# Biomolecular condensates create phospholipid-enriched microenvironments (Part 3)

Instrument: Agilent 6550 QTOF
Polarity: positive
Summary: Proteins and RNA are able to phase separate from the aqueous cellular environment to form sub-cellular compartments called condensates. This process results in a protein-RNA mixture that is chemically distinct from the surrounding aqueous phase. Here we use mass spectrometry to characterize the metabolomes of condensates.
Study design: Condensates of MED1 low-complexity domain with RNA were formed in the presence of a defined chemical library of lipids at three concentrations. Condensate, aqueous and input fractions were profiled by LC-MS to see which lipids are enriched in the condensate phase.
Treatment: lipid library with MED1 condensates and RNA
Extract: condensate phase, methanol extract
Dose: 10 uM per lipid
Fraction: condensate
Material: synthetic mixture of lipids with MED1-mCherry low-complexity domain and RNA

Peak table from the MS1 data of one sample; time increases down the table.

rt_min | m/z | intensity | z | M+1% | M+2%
18.32 | 718.083 | 3.6e3 | - | - | -
18.32 | 257.114 | 3.3e3 | - | - | -
18.32 | 195.067 | 2.8e3 | - | - | -
18.32 | 208.134 | 2.2e3 | - | - | -
18.32 | 292.960 | 2.1e3 | - | - | -
18.32 | 306.261 | 1.8e3 | - | - | -
18.33 | 218.937 | 2.1e4 | - | - | -
18.33 | 285.206 | 1.2e4 | - | - | -
18.33 | 278.903 | 8.6e3 | - | - | -
18.33 | 281.173 | 7.7e3 | - | - | -
18.33 | 709.114 | 5.0e3 | - | - | -
18.33 | 275.126 | 3.8e3 | - | - | -
18.33 | 300.939 | 3.8e3 | - | - | -
18.33 | 222.962 | 3.0e3 | - | - | -
18.33 | 413.335 | 2.8e3 | - | - | -
18.33 | 471.057 | 2.8e3 | - | - | -
18.33 | 115.086 | 2.3e3 | - | - | -
18.33 | 401.209 | 2.2e3 | - | - | -
18.33 | 385.341 | 2.0e3 | - | - | -
18.35 | 317.172 | 2.1e4 | - | - | -
18.35 | 316.161 | 1.8e4 | - | - | -
18.35 | 360.046 | 1.2e4 | - | - | -
18.35 | 292.160 | 4.2e3 | - | - | -
18.36 | 363.178 | 1.2e4 | - | - | -
18.36 | 305.172 | 7.4e3 | - | - | -
18.36 | 716.492 | 4.5e3 | - | - | -
18.36 | 189.000 | 3.0e3 | - | - | -
18.36 | 382.886 | 2.2e3 | - | - | -
18.36 | 231.174 | 2.0e3 | - | - | -
18.38 | 248.134 | 1.7e4 | - | - | -
18.38 | 291.230 | 5.5e3 | - | - | -
18.38 | 680.421 | 5.2e3 | - | - | -
18.38 | 238.145 | 4.2e3 | - | - | -
18.38 | 373.264 | 2.5e3 | - | - | -
18.38 | 266.180 | 2.4e3 | - | - | -
18.38 | 232.064 | 2.3e3 | - | - | -
18.38 | 276.162 | 2.2e3 | - | - | -
18.40 | 299.224 | 6.6e3 | - | - | -
18.40 | 153.063 | 6.3e3 | - | - | -
18.40 | 289.106 | 3.6e3 | - | - | -
18.40 | 292.919 | 2.8e3 | - | - | -
18.40 | 305.268 | 2.8e3 | - | - | -
18.40 | 363.287 | 2.5e3 | - | - | -
18.40 | 298.205 | 2.4e3 | - | - | -
18.40 | 253.245 | 2.2e3 | - | - | -
18.40 | 287.124 | 2.0e3 | - | - | -
18.40 | 182.080 | 1.8e3 | - | - | -
18.41 | 365.094 | 1.3e4 | - | - | -
18.41 | 289.142 | 9.1e3 | - | - | -
18.41 | 349.162 | 3.5e3 | - | - | -
18.41 | 185.117 | 2.8e3 | - | - | -
18.41 | 319.186 | 2.4e3 | - | - | -
18.43 | 291.157 | 2.2e4 | - | - | -
18.43 | 364.182 | 2.9e3 | - | - | -
18.43 | 208.170 | 2.9e3 | - | - | -
18.43 | 365.254 | 2.7e3 | - | - | -
18.43 | 111.091 | 2.6e3 | - | - | -
18.43 | 314.269 | 2.1e3 | - | - | -
18.43 | 246.173 | 2.1e3 | - | - | -
18.45 | 679.418 | 1.2e4 | - | - | -
18.45 | 81.031 | 1.1e4 | - | - | -
18.45 | 297.240 | 1.0e4 | - | - | -
18.45 | 387.075 | 6.0e3 | - | - | -
18.45 | 211.095 | 4.6e3 | - | - | -
18.45 | 261.221 | 3.5e3 | - | - | -
18.45 | 321.203 | 3.0e3 | - | - | -
18.45 | 109.101 | 3.0e3 | - | - | -
18.45 | 387.252 | 2.3e3 | - | - | -
18.45 | 554.991 | 2.1e3 | - | - | -
18.45 | 331.023 | 2.1e3 | - | - | -
18.45 | 361.162 | 1.9e3 | - | - | -
18.45 | 241.144 | 1.9e3 | - | - | -
18.46 | 300.166 | 1.6e4 | - | - | -
18.46 | 473.265 | 8.1e3 | - | - | -
18.46 | 218.142 | 2.5e3 | - | - | -
18.46 | 987.189 | 2.2e3 | - | - | -
18.46 | 775.061 | 1.9e3 | - | - | -
18.48 | 301.142 | 3.2e4 | - | - | -
18.48 | 687.132 | 6.5e3 | - | - | -
18.48 | 322.913 | 6.0e3 | - | - | -
18.48 | 88.978 | 5.1e3 | - | - | -
18.48 | 367.257 | 4.3e3 | - | - | -
18.48 | 288.157 | 4.2e3 | - | - | -
18.48 | 399.320 | 3.5e3 | - | - | -
18.48 | 181.084 | 3.3e3 | - | - | -
18.48 | 923.013 | 3.2e3 | - | - | -
18.48 | 345.201 | 3.1e3 | - | - | -
18.48 | 155.107 | 2.7e3 | - | - | -
18.48 | 286.239 | 2.5e3 | - | - | -
18.48 | 102.091 | 2.4e3 | - | - | -
18.48 | 411.358 | 2.2e3 | - | - | -
18.50 | 277.144 | 1.8e4 | - | - | -
18.50 | 321.240 | 5.8e3 | - | - | -
18.50 | 313.192 | 5.7e3 | - | - | -
18.50 | 426.292 | 4.0e3 | - | - | -
18.50 | 357.309 | 2.7e3 | - | - | -
18.50 | 361.197 | 2.6e3 | - | - | -
18.50 | 215.164 | 2.4e3 | - | - | -
18.50 | 493.039 | 1.9e3 | - | - | -
18.51 | 269.209 | 1.1e4 | - | - | -
18.51 | 229.143 | 4.1e3 | - | - | -
18.51 | 314.239 | 3.3e3 | - | - | -
18.51 | 365.192 | 3.0e3 | - | - | -
18.51 | 427.355 | 2.2e3 | - | - | -
18.51 | 305.282 | 1.9e3 | - | - | -
18.53 | 335.180 | 1.1e4 | - | - | -
18.53 | 349.191 | 9.7e3 | - | - | -
18.53 | 359.184 | 5.0e3 | - | - | -
18.53 | 391.210 | 3.7e3 | - | - | -
18.53 | 253.215 | 3.4e3 | - | - | -
18.53 | 198.983 | 2.3e3 | - | - | -
18.53 | 254.148 | 2.1e3 | - | - | -
18.53 | 191.143 | 1.8e3 | - | - | -
18.55 | 357.128 | 5.1e3 | - | - | -
18.55 | 665.150 | 4.9e3 | - | - | -
18.55 | 289.248 | 4.4e3 | - | - | -
18.55 | 259.166 | 3.7e3 | - | - | -
18.55 | 243.195 | 2.9e3 | - | - | -
18.55 | 748.483 | 2.8e3 | - | - | -
18.55 | 268.161 | 2.7e3 | - | - | -
18.55 | 298.243 | 2.5e3 | - | - | -
18.55 | 286.209 | 2.3e3 | - | - | -
18.55 | 341.306 | 2.3e3 | - | - | -
18.55 | 256.263 | 2.0e3 | - | - | -
18.56 | 119.086 | 9.0e3 | - | - | -
18.56 | 233.078 | 7.1e3 | - | - | -
18.56 | 393.297 | 4.1e3 | - | - | -
18.56 | 292.192 | 3.1e3 | - | - | -
18.56 | 321.275 | 2.7e3 | - | - | -
18.56 | 270.173 | 2.5e3 | - | - | -
18.56 | 675.466 | 2.5e3 | - | - | -
18.56 | 211.171 | 2.5e3 | - | - | -
18.56 | 275.198 | 2.4e3 | - | - | -
18.56 | 243.937 | 2.4e3 | - | - | -
18.58 | 313.237 | 1.2e4 | - | - | -
18.58 | 223.095 | 8.4e3 | - | - | -
18.58 | 318.177 | 5.1e3 | - | - | -
18.58 | 238.142 | 3.8e3 | - | - | -
18.58 | 281.248 | 3.5e3 | - | - | -
18.58 | 462.362 | 3.3e3 | - | - | -
18.58 | 210.156 | 2.9e3 | - | - | -
18.58 | 197.118 | 2.8e3 | - | - | -
18.58 | 264.245 | 2.6e3 | - | - | -
18.58 | 207.137 | 2.2e3 | - | - | -
18.58 | 401.300 | 2.2e3 | - | - | -
18.60 | 673.116 | 1.8e4 | - | - | -
18.60 | 341.273 | 5.0e3 | - | - | -
18.60 | 259.198 | 4.9e3 | - | - | -
18.60 | 287.230 | 4.1e3 | - | - | -
18.60 | 305.246 | 4.1e3 | - | - | -
18.60 | 336.927 | 3.6e3 | - | - | -
18.60 | 250.186 | 2.9e3 | - | - | -
18.60 | 349.234 | 2.8e3 | - | - | -
18.60 | 366.097 | 2.7e3 | - | - | -
18.60 | 301.250 | 2.4e3 | - | - | -
18.60 | 266.140 | 1.9e3 | - | - | -
18.61 | 335.128 | 5.5e3 | - | - | -
18.61 | 123.081 | 3.4e3 | - | - | -
18.61 | 102.055 | 3.4e3 | - | - | -
18.61 | 285.132 | 3.0e3 | - | - | -
18.61 | 344.225 | 2.7e3 | - | - | -
18.61 | 308.300 | 2.6e3 | - | - | -
18.61 | 254.146 | 2.5e3 | - | - | -
18.61 | 382.244 | 2.4e3 | - | - | -
18.61 | 658.964 | 2.2e3 | - | - | -
18.61 | 107.088 | 2.1e3 | - | - | -
18.61 | 231.096 | 1.9e3 | - | - | -
18.63 | 176.139 | 9.4e3 | - | - | -
18.63 | 376.211 | 4.9e3 | - | - | -
18.63 | 287.198 | 4.1e3 | - | - | -
18.63 | 203.143 | 2.9e3 | - | - | -
18.63 | 278.262 | 2.7e3 | - | - | -
18.63 | 421.333 | 2.4e3 | - | - | -
18.63 | 643.168 | 2.0e3 | - | - | -
18.65 | 303.198 | 6.5e3 | - | - | -
18.65 | 228.232 | 3.7e3 | - | - | -
18.65 | 245.187 | 3.6e3 | - | - | -
18.65 | 201.112 | 3.2e3 | - | - | -
18.65 | 256.191 | 3.2e3 | - | - | -
18.65 | 259.162 | 3.1e3 | - | - | -
18.66 | 106.086 | 2.4e4 | - | - | -
18.66 | 236.171 | 6.0e3 | - | - | -
18.66 | 415.244 | 3.1e3 | - | - | -
18.66 | 266.180 | 2.5e3 | - | - | -
18.66 | 295.261 | 2.3e3 | - | - | -
18.68 | 279.269 | 5.6e3 | - | - | -
18.68 | 304.900 | 4.6e3 | - | - | -
18.68 | 264.196 | 3.8e3 | - | - | -
18.68 | 217.082 | 3.5e3 | - | - | -
18.68 | 331.221 | 3.2e3 | - | - | -
18.68 | 267.230 | 3.1e3 | - | - | -
18.68 | 314.238 | 2.9e3 | - | - | -
18.70 | 299.226 | 6.9e3 | - | - | -
18.70 | 227.156 | 6.1e3 | - | - | -
18.70 | 95.085 | 4.0e3 | - | - | -
18.70 | 213.112 | 3.9e3 | - | - | -
18.70 | 253.178 | 3.8e3 | - | - | -
18.70 | 308.279 | 3.7e3 | - | - | -
18.70 | 197.080 | 3.6e3 | - | - | -
18.70 | 195.066 | 3.2e3 | - | - | -
18.71 | 257.177 | 6.2e3 | - | - | -
18.71 | 199.174 | 6.1e3 | - | - | -
18.71 | 289.243 | 5.1e3 | - | - | -
18.71 | 265.105 | 5.0e3 | - | - | -
18.71 | 181.050 | 4.8e3 | - | - | -
18.71 | 395.255 | 4.8e3 | - | - | -
18.71 | 204.121 | 4.0e3 | - | - | -
18.71 | 153.090 | 3.4e3 | - | - | -
18.71 | 253.107 | 3.4e3 | - | - | -
18.71 | 373.267 | 3.3e3 | - | - | -
18.71 | 400.254 | 3.3e3 | - | - | -
18.71 | 342.198 | 2.9e3 | - | - | -
18.73 | 331.188 | 1.2e4 | - | - | -
18.73 | 141.091 | 5.3e3 | - | - | -
18.73 | 227.128 | 3.9e3 | - | - | -
18.73 | 305.208 | 3.3e3 | - | - | -
18.73 | 275.236 | 3.2e3 | - | - | -
18.75 | 165.055 | 5.7e3 | - | - | -
18.76 | 198.159 | 7.7e3 | - | - | -
18.76 | 299.223 | 6.7e3 | - | - | -
18.76 | 210.120 | 4.2e3 | - | - | -
18.76 | 275.166 | 3.4e3 | - | - | -
18.78 | 308.153 | 6.3e3 | - | - | -
18.78 | 183.101 | 4.8e3 | - | - | -
18.78 | 273.181 | 4.3e3 | - | - | -
18.78 | 339.225 | 4.3e3 | - | - | -
18.78 | 281.209 | 4.1e3 | - | - | -
18.78 | 643.346 | 4.0e3 | - | - | -
18.80 | 317.057 | 7.8e3 | - | - | -
18.80 | 220.142 | 5.7e3 | - | - | -
18.80 | 163.039 | 5.0e3 | - | - | -
18.80 | 287.234 | 4.5e3 | - | - | -
18.81 | 238.142 | 4.3e3 | - | - | -
18.83 | 265.179 | 8.7e3 | - | - | -
18.83 | 121.051 | 8.6e3 | - | - | -
18.83 | 169.087 | 6.5e3 | - | - | -
18.83 | 223.126 | 5.2e3 | - | - | -
18.84 | 291.193 | 7.5e3 | - | - | -
18.86 | 213.185 | 6.3e3 | - | - | -
18.86 | 255.157 | 5.8e3 | - | - | -
18.88 | 209.079 | 1.1e4 | - | - | -
18.88 | 412.281 | 1.1e4 | - | - | -
18.88 | 267.158 | 9.7e3 | - | - | -
18.88 | 205.159 | 5.5e3 | - | - | -
18.89 | 241.216 | 8.3e3 | - | - | -
18.89 | 309.170 | 7.0e3 | - | - | -
18.91 | 219.174 | 6.6e3 | - | - | -
18.93 | 309.041 | 1.2e4 | - | - | -
18.94 | 328.112 | 1.9e4 | - | - | -
18.94 | 143.117 | 6.0e3 | - | - | -
18.96 | 249.184 | 9.0e3 | - | - | -
18.98 | 227.200 | 8.2e3 | - | - | -
19.01 | 205.086 | 8.1e3 | - | - | -
19.03 | 189.087 | 7.4e3 | - | - | -
19.03 | 177.088 | 7.0e3 | - | - | -
19.04 | 291.266 | 9.0e3 | - | - | -
19.06 | 277.251 | 9.3e3 | - | - | -
19.06 | 341.199 | 7.1e3 | - | - | -
19.08 | 345.117 | 1.9e4 | - | - | -
19.09 | 313.237 | 8.8e3 | - | - | -
19.13 | 407.073 | 1.0e4 | - | - | -
19.13 | 342.227 | 8.2e3 | - | - | -
19.16 | 381.239 | 9.2e3 | - | - | -
19.18 | 269.174 | 7.0e3 | - | - | -
19.19 | 255.232 | 6.8e3 | - | - | -
19.21 | 379.182 | 1.3e4 | - | - | -
19.23 | 215.128 | 1.0e4 | - | - | -
19.24 | 227.160 | 7.8e3 | - | - | -
19.36 | 177.088 | 8.5e3 | - | - | -
19.46 | 189.087 | 7.5e3 | - | - | -
19.47 | 327.209 | 1.3e4 | - | - | -
19.47 | 169.086 | 8.2e3 | - | - | -
19.47 | 318.088 | 7.8e3 | - | - | -
19.52 | 177.088 | 8.3e3 | - | - | -
19.52 | 425.291 | 6.7e3 | - | - | -
19.56 | 163.075 | 8.7e3 | - | - | -
19.56 | 255.232 | 7.3e3 | - | - | -
19.62 | 269.174 | 7.9e3 | - | - | -
19.67 | 227.158 | 7.9e3 | - | - | -
19.70 | 163.075 | 6.3e3 | - | - | -
19.72 | 247.094 | 7.2e3 | - | - | -
19.77 | 163.039 | 7.0e3 | - | - | -
19.77 | 177.088 | 7.0e3 | - | - | -
19.80 | 341.198 | 7.9e3 | - | - | -
19.80 | 303.200 | 7.5e3 | - | - | -
19.82 | 261.109 | 8.5e3 | - | - | -
19.89 | 121.051 | 7.3e3 | - | - | -
19.99 | 420.332 | 8.6e3 | - | - | -
19.99 | 323.185 | 8.2e3 | - | - | -
20.02 | 313.195 | 8.4e3 | - | - | -
20.07 | 165.054 | 8.6e3 | - | - | -
20.09 | 265.253 | 1.1e4 | - | - | -
20.17 | 138.091 | 1.5e4 | - | - | -
20.28 | 309.043 | 8.0e3 | - | - | -
20.32 | 328.212 | 1.0e4 | - | - | -
20.37 | 346.009 | 9.3e3 | - | - | -
20.42 | 249.221 | 1.0e4 | - | - | -
20.52 | 385.091 | 1.5e4 | - | - | -
20.55 | 238.225 | 1.1e4 | - | - | -
20.57 | 381.238 | 8.7e3 | - | - | -
20.68 | 132.065 | 1.9e4 | - | - | -
20.70 | 265.253 | 9.5e3 | - | - | -
20.75 | 346.010 | 9.7e3 | - | - | -
20.80 | 249.221 | 1.1e4 | - | - | -
20.80 | 249.185 | 9.3e3 | - | - | -
21.23 | 328.212 | 9.6e3 | - | - | -
21.39 | 265.253 | 1.1e4 | - | - | -
21.44 | 236.172 | 1.0e4 | - | - | -
21.66 | 379.182 | 1.5e4 | - | - | -
21.66 | 461.358 | 1.3e4 | - | - | -
21.82 | 171.135 | 9.6e3 | - | - | -
21.86 | 346.009 | 3.4e4 | - | - | -
21.94 | 249.221 | 1.2e4 | - | - | -
21.99 | 265.252 | 1.0e4 | - | - | -
22.04 | 327.206 | 1.1e4 | - | - | -
22.14 | 385.091 | 1.1e4 | - | - | -
22.20 | 249.221 | 1.1e4 | - | - | -
22.38 | 385.091 | 1.2e4 | - | - | -
22.40 | 267.157 | 1.0e4 | - | - | -
22.57 | 399.248 | 2.2e4 | - | - | -
22.58 | 381.238 | 1.3e4 | - | - | -
22.58 | 328.212 | 1.2e4 | - | - | -
22.58 | 327.205 | 1.1e4 | - | - | -
22.77 | 171.134 | 1.3e4 | - | - | -
22.77 | 141.090 | 1.1e4 | - | - | -
22.86 | 427.280 | 1.3e4 | - | - | -
22.91 | 353.239 | 2.7e4 | - | - | -
22.93 | 267.158 | 1.3e4 | - | - | -
22.95 | 315.981 | 1.2e4 | - | - | -
22.96 | 306.129 | 2.7e4 | - | - | -
22.96 | 249.219 | 1.1e4 | - | - | -
22.98 | 312.986 | 2.6e4 | - | - | -
23.10 | 141.090 | 1.3e4 | - | - | -
23.11 | 327.204 | 1.3e4 | - | - | -
23.14 | 513.945 | 1.5e4 | - | - | -
23.16 | 327.998 | 2.9e4 | - | - | -
23.16 | 328.211 | 1.5e4 | - | - | -
23.20 | 249.219 | 1.3e4 | - | - | -
23.21 | 314.983 | 2.0e4 | - | - | -
23.23 | 204.111 | 1.3e4 | - | - | -
23.39 | 236.005 | 1.6e4 | - | - | -
23.53 | 138.089 | 1.4e4 | - | - | -
23.57 | 255.122 | 1.9e4 | - | - | -
23.69 | 357.989 | 1.6e4 | - | - | -
23.77 | 310.121 | 2.6e4 | - | - | -
23.79 | 328.211 | 1.3e4 | - | - | -
23.99 | 249.181 | 1.5e4 | - | - | -
24.17 | 163.038 | 1.2e4 | - | - | -
24.25 | 249.219 | 1.5e4 | - | - | -
24.25 | 327.209 | 1.3e4 | - | - | -
24.57 | 295.101 | 3.1e4 | - | - | -
24.60 | 327.205 | 1.3e4 | - | - | -
24.78 | 313.194 | 1.3e4 | - | - | -
24.88 | 279.155 | 3.5e4 | - | - | -
24.88 | 313.978 | 3.4e4 | - | - | -
24.88 | 197.148 | 2.2e4 | - | - | -
24.88 | 318.934 | 1.7e4 | - | - | -
24.88 | 399.244 | 1.6e4 | - | - | -
24.88 | 215.123 | 1.2e4 | - | - | -
24.88 | 427.276 | 1.1e4 | - | - | -
24.90 | 367.171 | 1.0e4 | - | - | -
24.93 | 149.018 | 3.3e4 | - | - | -
24.93 | 238.111 | 2.7e4 | - | - | -
24.93 | 265.175 | 2.6e4 | - | - | -
24.93 | 314.091 | 2.4e4 | - | - | -
24.93 | 347.178 | 1.8e4 | - | - | -
24.93 | 204.108 | 1.6e4 | - | - | -
24.93 | 149.054 | 1.6e4 | - | - | -
24.93 | 213.143 | 1.2e4 | - | - | -
24.98 | 295.098 | 2.8e4 | - | - | -
24.98 | 165.050 | 2.2e4 | - | - | -
24.98 | 255.118 | 1.7e4 | - | - | -
24.98 | 265.247 | 1.6e4 | - | - | -
24.98 | 249.216 | 1.6e4 | - | - | -
24.98 | 267.118 | 1.5e4 | - | - | -
24.98 | 163.034 | 1.4e4 | - | - | -
25.05 | 352.154 | 1.3e4 | - | - | -
25.08 | 328.211 | 1.6e4 | - | - | -
25.10 | 273.216 | 9.0e3 | - | - | -
25.11 | 163.037 | 1.5e4 | - | - | -
25.11 | 267.193 | 1.0e4 | - | - | -
25.16 | 267.122 | 1.8e4 | - | - | -
25.16 | 137.058 | 1.4e4 | - | - | -
25.16 | 183.100 | 9.7e3 | - | - | -
25.18 | 249.183 | 1.9e4 | - | - | -
25.20 | 127.074 | 8.9e3 | - | - | -
25.21 | 162.098 | 1.9e4 | - | - | -
25.21 | 219.171 | 1.2e4 | - | - | -
25.21 | 179.069 | 9.2e3 | - | - | -
25.21 | 155.105 | 7.6e3 | - | - | -
25.26 | 292.196 | 7.5e3 | - | - | -
25.28 | 170.088 | 5.7e3 | - | - | -
25.31 | 239.125 | 1.1e4 | - | - | -
25.31 | 195.136 | 8.0e3 | - | - | -
25.31 | 281.248 | 6.0e3 | - | - | -
25.33 | 249.220 | 1.7e4 | - | - | -
25.33 | 327.204 | 1.4e4 | - | - | -
25.33 | 181.048 | 1.1e4 | - | - | -
25.33 | 253.214 | 7.6e3 | - | - | -
25.33 | 227.127 | 6.5e3 | - | - | -
